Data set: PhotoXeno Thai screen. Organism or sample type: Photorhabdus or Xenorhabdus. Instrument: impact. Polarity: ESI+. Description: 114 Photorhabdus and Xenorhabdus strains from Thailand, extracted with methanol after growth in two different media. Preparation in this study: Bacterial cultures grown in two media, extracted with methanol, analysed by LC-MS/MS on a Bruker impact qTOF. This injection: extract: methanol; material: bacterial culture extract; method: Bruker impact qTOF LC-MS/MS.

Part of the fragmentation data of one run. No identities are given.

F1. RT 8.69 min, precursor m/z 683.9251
483.317:61 453.345:54 384.249:83 370.232:61 343.197:60 340.259:68 326.244:72 285.181:42 271.164:33 267.170:100 253.155:88 227.174:63 213.157:43 201.124:39 196.132:75 187.109:31 143.117:38 129.101:48

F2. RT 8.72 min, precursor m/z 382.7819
374.220:42 328.135:52 327.249:37 326.245:69 303.098:100 276.709:43 269.172:46 249.089:57 221.097:48 220.168:73 214.988:40 136.973:80 130.087:41 129.101:60 116.069:61 105.068:31 101.001:40 95.084:53

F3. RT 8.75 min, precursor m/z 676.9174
656.396:11 596.400:20 570.356:11 484.320:18 483.317:72 442.266:23 371.236:23 370.233:100 342.239:35 330.185:9 329.182:62 298.175:9 271.165:13 270.181:9 253.154:21 214.144:10 187.107:29 129.102:24

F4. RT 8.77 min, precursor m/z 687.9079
687.912:66 596.402:16 581.346:18 484.320:20 483.317:63 371.236:24 370.233:100 351.165:14 343.197:33 342.239:38 329.183:17 271.165:21 270.181:15 253.155:31 214.144:26 201.123:27 187.107:43 129.101:31

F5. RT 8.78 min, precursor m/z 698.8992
698.904:100 696.900:30 696.398:80 695.897:92 695.425:4 694.917:3 688.902:2 687.391:3 686.887:3 674.387:3 664.877:3 483.316:4 370.231:5 340.260:3 253.156:3 201.124:3 186.149:3 129.102:3

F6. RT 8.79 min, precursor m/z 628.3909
596.399:31 559.345:20 521.839:17 484.318:25 483.319:64 371.236:24 370.233:100 345.214:38 342.240:43 312.192:20 298.176:22 271.165:15 270.182:16 253.154:31 233.132:17 232.129:82 214.144:26 129.102:43

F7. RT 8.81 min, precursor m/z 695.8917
695.897:100 687.396:2 678.385:2 677.396:3 674.386:3 673.884:3 664.876:3 588.348:2 483.315:11 371.238:3 370.233:11 342.239:4 326.245:2 253.155:3 214.144:3 201.124:9 186.148:3 129.102:4

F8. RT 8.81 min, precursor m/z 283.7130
235.111:7 221.091:18 220.089:100 219.080:6 205.100:17 204.092:17 203.085:22 202.078:20 193.096:14 192.093:88 191.086:58 190.078:8 189.072:4 142.042:7 129.103:4 127.053:4 115.053:9 105.032:5

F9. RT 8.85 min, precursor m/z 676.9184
656.397:16 596.402:19 570.356:14 484.319:19 483.317:65 442.266:25 371.237:20 370.234:100 342.238:38 330.185:11 329.182:68 326.244:14 271.165:12 258.145:11 253.155:20 214.144:13 187.107:39 129.102:22

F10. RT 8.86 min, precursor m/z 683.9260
596.402:21 497.332:28 483.317:75 456.281:21 384.249:71 371.236:20 370.234:100 356.255:20 343.198:55 342.239:31 329.181:43 285.180:31 267.170:45 253.154:27 214.144:24 201.123:29 187.108:39 129.102:22

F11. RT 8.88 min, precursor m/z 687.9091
610.418:16 577.364:16 498.335:18 497.333:49 483.316:34 442.266:25 385.251:24 384.249:100 370.233:43 356.254:30 343.198:30 329.182:76 285.180:50 267.170:76 214.144:19 201.123:17 196.133:16 187.108:45

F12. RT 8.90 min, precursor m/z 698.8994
698.905:100 696.899:33 696.403:54 695.908:45 695.421:54 694.919:70 588.354:16 497.331:27 385.251:13 384.249:76 356.255:27 351.163:13 329.182:24 285.181:40 267.170:53 187.108:37 186.149:12 143.118:16

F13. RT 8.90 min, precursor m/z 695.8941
678.377:16 497.333:23 464.246:16 385.251:22 384.249:87 356.254:33 351.163:15 329.182:20 285.181:55 268.173:26 267.170:100 214.144:29 201.122:21 196.133:45 187.107:85 186.149:20 171.112:15 143.117:23

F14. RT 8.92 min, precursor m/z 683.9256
683.930:15 656.397:11 610.416:20 577.866:9 577.365:13 498.336:19 497.333:64 442.266:18 385.252:23 384.249:100 370.234:10 356.254:25 329.182:55 286.184:9 285.181:36 267.170:60 187.108:33 143.117:10

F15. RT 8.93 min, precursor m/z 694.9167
694.920:53 610.416:16 498.335:24 497.334:64 456.282:16 385.249:25 384.249:100 356.255:31 344.201:15 343.197:47 329.182:18 285.181:50 268.171:13 267.170:82 201.123:30 196.133:16 187.107:36 143.116:14

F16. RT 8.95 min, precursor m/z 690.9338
690.936:11 610.419:25 588.355:12 584.372:14 498.340:19 497.331:59 456.286:18 385.252:21 384.249:100 356.253:30 344.198:14 343.198:42 326.245:13 285.180:48 267.170:65 214.144:12 201.123:26 187.107:27

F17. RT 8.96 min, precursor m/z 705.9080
705.913:100 704.407:10 703.907:23 703.407:43 702.904:55 693.900:4 680.895:4 671.889:3 640.373:4 497.336:5 384.251:10 356.253:5 267.171:10 263.102:3 214.142:4 201.124:5 196.132:5 129.101:6

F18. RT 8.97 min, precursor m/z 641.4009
638.294:14 484.313:15 483.318:37 371.233:40 370.234:76 342.238:50 298.175:20 271.165:16 270.181:14 259.148:13 258.145:100 253.155:64 214.144:22 196.133:30 187.108:20 143.082:26 129.102:43 116.070:27

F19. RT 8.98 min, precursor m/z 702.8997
702.906:100 699.902:9 699.406:8 698.904:10 693.898:8 683.900:7 674.890:8 610.420:6 467.356:10 385.256:9 384.248:17 370.236:7 326.246:8 285.202:12 285.182:8 267.168:14 201.122:15 197.135:6

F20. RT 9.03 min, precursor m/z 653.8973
652.396:33 554.345:36 455.287:34 437.194:81 415.210:39 389.792:31 377.141:30 370.233:44 356.218:61 338.228:50 333.753:30 333.249:33 328.221:37 281.137:29 243.059:28 135.079:74 129.101:52 119.085:100

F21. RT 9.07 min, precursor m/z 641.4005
639.298:19 638.554:26 638.298:33 637.549:40 483.320:21 438.194:21 437.189:63 435.181:17 434.689:52 434.186:100 371.234:15 370.235:45 367.653:17 367.149:85 342.241:14 300.112:55 227.176:15 119.084:87

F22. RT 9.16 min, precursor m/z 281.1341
235.111:9 222.096:4 221.092:13 220.088:100 219.080:8 205.100:13 204.092:17 203.085:25 202.078:17 193.097:10 192.093:84 191.086:46 190.075:5 189.070:3 178.077:3 155.061:4 115.053:8 107.083:3

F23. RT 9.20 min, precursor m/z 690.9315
497.332:29 456.278:15 385.253:12 384.250:68 356.255:33 343.197:49 340.259:22 298.176:17 286.185:16 285.181:36 284.198:13 272.159:17 268.171:16 267.170:100 214.143:12 201.124:76 196.133:26 143.116:23

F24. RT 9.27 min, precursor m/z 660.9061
660.910:17 554.842:18 554.342:21 470.306:12 469.302:56 442.266:10 371.237:27 370.233:100 356.217:13 342.238:40 329.182:22 271.164:17 256.166:12 253.155:46 214.144:19 187.108:12 186.149:14 129.101:33

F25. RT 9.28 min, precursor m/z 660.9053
660.910:13 554.843:18 554.344:18 470.304:19 469.302:74 371.236:21 370.234:100 356.218:26 342.239:44 329.182:23 271.166:16 256.166:13 253.154:41 239.139:14 214.144:26 200.128:15 186.149:14 129.101:36

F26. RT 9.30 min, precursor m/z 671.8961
671.901:100 572.843:13 572.345:18 565.332:18 469.302:33 439.330:22 370.233:43 356.215:29 342.239:14 327.245:18 326.244:86 253.156:19 239.140:13 214.143:25 196.133:14 186.150:11 172.133:17 129.101:26

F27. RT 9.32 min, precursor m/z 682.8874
682.893:100 680.884:17 680.387:36 679.884:51 671.383:3 660.887:3 649.365:3 648.858:3 370.231:3 340.260:5 339.173:4 338.679:3 326.244:5 196.133:3 187.108:5 175.035:3 172.131:3 129.102:8

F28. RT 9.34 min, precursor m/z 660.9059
660.911:12 561.853:17 561.349:18 554.342:14 470.305:22 469.302:80 370.233:43 357.220:18 356.218:100 342.237:20 329.182:21 328.223:36 253.154:14 239.138:24 214.144:17 200.128:29 182.116:12 129.102:41

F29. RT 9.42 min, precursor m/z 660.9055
470.305:13 469.301:42 442.266:17 371.236:22 370.234:100 342.239:53 329.183:40 324.228:16 271.165:29 258.146:14 256.165:22 253.154:71 239.140:12 214.144:44 196.133:47 187.108:35 186.148:35 129.102:86

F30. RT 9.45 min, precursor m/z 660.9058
660.908:18 652.408:17 554.844:17 554.342:25 470.304:23 469.301:100 371.237:15 370.233:73 356.218:75 342.239:33 329.182:26 328.223:32 253.155:24 239.139:27 214.143:21 200.128:23 172.133:16 129.102:54

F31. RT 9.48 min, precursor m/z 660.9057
660.912:20 561.851:13 561.346:24 470.304:23 469.302:70 371.235:15 370.233:34 357.222:21 356.218:100 342.238:20 329.180:28 328.224:59 257.150:19 239.140:40 200.128:24 182.116:13 172.133:25 129.102:46

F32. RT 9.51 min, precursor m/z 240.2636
222.102:29 220.088:56 205.101:35 204.091:100 203.084:69 202.077:70 193.094:30 192.092:52 191.084:77 134.979:45 130.024:25 122.025:24 120.080:49 116.967:38 115.055:26 114.046:39 103.053:50 102.950:51

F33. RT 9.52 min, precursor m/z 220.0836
204.092:1 203.084:1 202.077:1 193.096:4 192.091:28 191.085:100 190.077:16 189.070:19 166.074:2 165.070:14 152.062:1 115.054:3

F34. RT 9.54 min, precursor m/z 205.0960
203.085:100 202.077:99 201.069:6 191.082:9 190.077:49 189.070:38 179.083:5 178.078:22 177.069:4 165.070:14 155.060:47 145.064:6 142.041:7 128.061:25 127.053:43 126.045:6 115.053:8 114.045:6

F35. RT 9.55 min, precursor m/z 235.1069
231.082:5 221.092:14 220.088:83 219.080:23 205.099:7 204.091:21 203.084:63 202.077:100 201.069:5 193.096:5 192.092:39 191.085:73 190.078:10 189.070:7 165.070:10 155.060:4 115.054:12 105.033:5

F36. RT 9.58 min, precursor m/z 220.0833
220.087:2 203.085:1 202.077:1 193.096:5 192.092:33 191.085:100 190.077:12 189.070:14 166.074:1 165.070:10 152.061:1 115.053:2

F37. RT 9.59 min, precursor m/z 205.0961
203.085:100 202.077:88 201.070:5 191.081:10 190.077:49 189.070:35 178.077:22 165.070:13 156.063:7 155.060:50 145.065:7 142.041:9 129.066:4 128.061:25 127.054:35 126.045:6 115.053:9 114.045:5

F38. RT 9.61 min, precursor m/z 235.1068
231.081:5 221.091:18 220.088:92 219.080:24 205.099:12 204.091:32 203.084:67 202.077:100 201.070:5 193.096:6 192.093:31 191.086:58 190.076:10 189.072:6 165.067:5 155.061:6 115.053:16 105.032:7

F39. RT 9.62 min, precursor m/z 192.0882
192.092:100 190.077:49 189.069:78 178.077:4 166.074:2 165.070:45 164.063:2 154.071:4 153.066:4 152.062:5 139.052:2 135.090:3 135.045:2 124.112:2 115.054:9 107.048:5 106.064:2 98.060:3

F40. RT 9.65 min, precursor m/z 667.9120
667.919:17 658.914:9 561.851:15 561.348:24 484.320:13 483.316:54 439.326:11 371.236:20 370.233:100 342.239:35 329.183:9 326.243:24 271.165:16 253.154:26 214.144:22 196.133:8 186.149:11 129.102:22

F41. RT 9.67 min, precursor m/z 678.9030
678.905:93 572.841:22 572.343:35 543.832:14 483.315:36 400.245:27 384.251:12 378.264:11 371.233:15 370.234:100 342.237:30 271.165:22 253.154:44 230.246:16 214.145:30 196.132:13 186.149:17 129.102:26

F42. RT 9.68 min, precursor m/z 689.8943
689.899:100 687.892:20 687.394:47 686.893:57 678.907:4 678.390:3 572.850:3 455.320:7 422.231:5 413.263:3 370.233:3 343.243:3 342.238:15 340.261:5 326.247:3 281.117:4 213.159:3 129.101:2

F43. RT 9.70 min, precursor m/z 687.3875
687.392:100 668.889:12 668.388:8 667.885:14 656.381:8 655.879:9 455.313:9 453.343:9 396.190:9 394.219:12 351.168:9 342.240:20 340.263:13 326.241:16 253.154:18 196.134:27 182.116:10 129.101:22

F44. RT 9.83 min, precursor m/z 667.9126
667.919:13 658.913:8 561.851:15 561.351:27 484.320:15 483.317:60 442.264:8 371.237:20 370.234:100 342.238:41 329.181:10 326.243:8 271.164:18 270.181:8 253.155:29 214.144:21 186.148:12 129.102:26

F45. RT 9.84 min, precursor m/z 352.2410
296.295:100 266.180:23 239.163:29 220.087:52 219.086:25 212.113:25 205.099:37 196.000:23 186.102:22 178.034:22 171.027:42 162.039:47 154.022:25 143.066:23 142.064:35 129.099:39 125.132:22 114.092:23

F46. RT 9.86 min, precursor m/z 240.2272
220.087:14 203.085:14 199.226:15 198.221:100 192.093:27 191.084:19 183.990:8 172.108:8 166.073:11 165.952:8 165.069:71 154.069:10 138.915:7 120.079:12 111.114:11 105.069:21 98.103:8 98.059:13

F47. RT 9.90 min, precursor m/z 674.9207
568.360:35 483.317:89 440.329:23 439.325:48 384.251:63 371.236:28 370.233:97 343.240:22 342.239:54 327.244:27 326.244:100 285.182:21 271.165:22 267.171:55 253.153:40 214.144:42 196.134:19 129.101:40

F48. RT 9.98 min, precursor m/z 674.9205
674.924:18 568.860:15 568.355:32 497.334:55 439.327:14 385.252:31 384.249:100 370.234:18 356.254:28 326.244:36 285.180:52 268.172:14 267.170:72 214.143:26 196.133:17 186.149:15 171.113:13 143.117:20

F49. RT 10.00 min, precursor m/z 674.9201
568.360:34 498.336:16 497.331:41 483.316:27 385.252:19 384.249:100 370.233:40 356.255:30 329.183:14 326.243:36 285.181:54 268.173:15 267.171:91 253.155:16 214.144:26 196.133:18 186.148:17 143.117:18

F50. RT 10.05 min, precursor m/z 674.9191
674.925:13 568.860:14 568.358:30 498.336:13 497.332:51 439.327:14 385.252:24 384.249:100 370.234:21 356.255:32 329.181:12 326.243:26 285.181:49 268.172:16 267.170:73 214.144:21 196.133:14 143.118:15

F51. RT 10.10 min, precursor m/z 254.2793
220.091:26 212.115:17 198.221:21 191.085:21 181.071:15 175.077:14 168.094:21 167.073:100 166.062:24 159.068:15 154.062:15 130.064:18 128.105:30 119.059:19 117.026:20 115.056:15 111.112:15 98.973:17

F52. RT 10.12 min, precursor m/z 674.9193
483.319:44 439.328:30 384.248:34 371.238:22 370.235:100 343.196:33 342.239:42 329.182:21 327.246:25 326.243:46 285.180:25 267.170:52 253.154:73 214.144:27 201.124:33 196.133:58 186.147:31 129.101:91

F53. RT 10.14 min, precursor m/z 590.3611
590.366:21 375.246:13 374.243:48 360.227:13 326.245:22 281.222:15 262.163:13 261.160:100 253.228:11 234.165:13 233.165:66 227.175:45 214.162:19 213.159:91 199.180:18 186.167:12 185.164:44 120.080:58

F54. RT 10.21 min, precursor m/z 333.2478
331.187:18 330.686:57 323.677:7 322.681:9 322.183:39 321.680:100 313.676:6 313.177:27 312.675:65 304.169:6 303.670:18 299.170:6 291.146:7 282.144:8 213.160:7 205.091:5 132.100:6 119.085:6

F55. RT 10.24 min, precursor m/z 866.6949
693.905:1 666.497:2 665.494:6 608.381:2 553.415:7 552.410:15 440.332:14 439.327:52 328.250:2 327.246:18 326.243:100 227.175:5 214.162:3 213.160:17 197.137:2 196.133:15 185.166:4 142.086:5

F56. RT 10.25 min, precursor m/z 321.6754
294.090:11 283.103:12 280.263:13 253.126:10 160.111:12 143.035:20 140.995:12 135.119:21 132.102:100 132.045:10 122.026:12 121.100:21 119.058:17 115.074:13 107.084:22 105.031:15 98.103:11 95.084:35

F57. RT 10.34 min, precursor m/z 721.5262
443.302:1 442.299:3 441.296:8 435.185:1 380.266:4 379.313:2 379.264:26 378.317:2 378.261:100 368.272:3 367.264:19 366.341:1 366.260:89 344.281:2 306.240:3 265.177:6 253.177:2 132.104:1

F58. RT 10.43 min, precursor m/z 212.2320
194.116:9 183.149:19 170.104:10 169.090:8 169.076:8 156.075:10 155.155:23 154.073:51 138.127:18 129.066:16 123.040:8 115.092:14 115.052:20 114.090:18 113.070:9 103.052:12 98.059:100 97.988:12

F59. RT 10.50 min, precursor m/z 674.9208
674.922:12 568.860:21 568.359:27 498.334:13 497.333:48 439.328:12 385.253:35 384.248:100 356.254:30 329.182:13 326.243:30 306.240:28 285.180:41 268.173:17 267.170:76 214.144:17 196.133:21 143.118:17

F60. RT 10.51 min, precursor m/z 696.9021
696.906:88 694.903:20 694.443:26 694.400:46 693.902:100 566.428:15 497.328:11 414.269:12 413.287:14 413.266:14 378.260:13 375.758:15 356.280:30 354.276:22 343.131:17 327.246:11 326.244:22 132.100:32

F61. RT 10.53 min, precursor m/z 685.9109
685.916:35 575.366:27 497.333:57 453.341:40 441.218:34 400.243:62 384.250:100 370.234:24 356.254:43 340.263:36 326.243:33 285.181:49 268.176:25 267.172:93 214.142:43 196.133:27 143.116:30 122.081:43

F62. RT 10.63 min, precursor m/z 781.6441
553.414:6 552.412:17 441.334:2 440.330:12 439.327:45 328.248:1 327.247:18 326.243:100 227.173:2 214.163:2 213.160:16 197.137:2 196.133:14 185.164:7 143.088:1 142.086:3 114.090:1

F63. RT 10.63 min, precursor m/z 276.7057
235.111:8 220.088:86 219.080:6 205.101:10 204.093:12 203.086:30 202.078:27 192.093:100 191.086:58 190.076:6 181.083:8 180.081:24 168.076:6 167.073:10 142.040:6 127.054:7 115.054:7 105.033:5

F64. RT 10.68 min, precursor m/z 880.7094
666.497:2 665.494:6 553.414:5 552.411:16 440.331:11 439.328:46 340.260:2 328.249:2 327.246:18 326.244:100 227.175:4 214.165:2 213.160:11 197.136:2 196.133:15 185.166:5 142.086:6 114.091:2

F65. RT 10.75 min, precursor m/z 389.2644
384.242:9 374.270:4 367.234:3 366.230:11 346.270:3 280.196:16 279.193:100 196.095:7 188.059:8 170.049:7 154.083:9 149.023:3 140.041:3 136.974:3 132.102:5 124.042:5 109.101:3 108.078:6

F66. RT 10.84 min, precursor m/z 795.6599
567.430:6 566.426:23 454.349:10 453.342:40 439.328:9 341.265:7 340.259:17 328.248:5 327.247:19 326.243:100 227.174:5 214.160:3 213.160:19 210.149:11 196.134:5 185.165:5 142.085:4 100.111:4

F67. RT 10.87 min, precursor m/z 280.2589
238.252:9 235.112:7 221.092:17 220.088:100 219.081:8 205.101:20 204.092:14 203.085:27 202.078:18 193.097:9 192.093:79 191.085:50 190.077:10 155.060:5 149.023:14 142.043:6 115.053:8 95.084:10

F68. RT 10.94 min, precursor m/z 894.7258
666.497:2 665.494:5 553.415:5 552.411:18 441.334:2 440.331:12 439.327:49 340.259:1 328.249:2 327.247:19 326.243:100 227.175:2 214.162:1 213.160:12 197.136:2 196.133:13 185.164:4 142.085:4

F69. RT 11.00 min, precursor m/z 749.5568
455.313:1 394.284:3 393.281:23 392.277:100 382.280:2 381.280:17 380.277:73 279.193:2 267.193:2 132.102:2

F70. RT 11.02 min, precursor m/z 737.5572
563.508:3 554.373:2 443.309:1 442.303:10 441.296:29 437.195:2 402.257:3 382.281:4 381.279:17 380.277:100 371.293:1 370.296:6 324.287:2 321.259:6 320.254:10 267.193:3 176.068:2 132.100:3

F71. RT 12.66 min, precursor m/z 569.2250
569.229:100 551.287:2 547.415:2 497.882:2 463.379:2 406.799:2 312.824:2 294.249:2 289.154:2 287.189:2 279.100:2 226.952:3 179.110:2 175.037:11 158.963:3 156.114:3 155.063:2 117.093:2

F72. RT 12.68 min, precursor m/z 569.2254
569.230:100 508.002:1 502.424:1 460.321:2 358.144:1 340.256:1 313.287:2 311.820:1 294.937:1 289.211:1 267.184:1 239.230:1 200.862:2 175.033:2 133.083:2 129.101:1 129.056:1 100.999:2

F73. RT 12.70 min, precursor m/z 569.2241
569.230:100 567.449:2 565.282:1 541.289:1 281.161:1 254.096:1 228.122:1 226.956:2 225.221:2 199.057:1 186.888:1 184.887:3 175.034:5 158.966:2 137.131:1 133.084:2 119.085:1 95.083:1

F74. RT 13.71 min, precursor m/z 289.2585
247.214:6 233.203:6 219.184:6 205.171:5 195.090:4 191.155:7 181.086:8 180.080:47 177.139:10 163.123:11 149.106:14 135.091:32 121.075:32 119.060:5 109.073:4 108.066:13 107.060:51 95.059:100
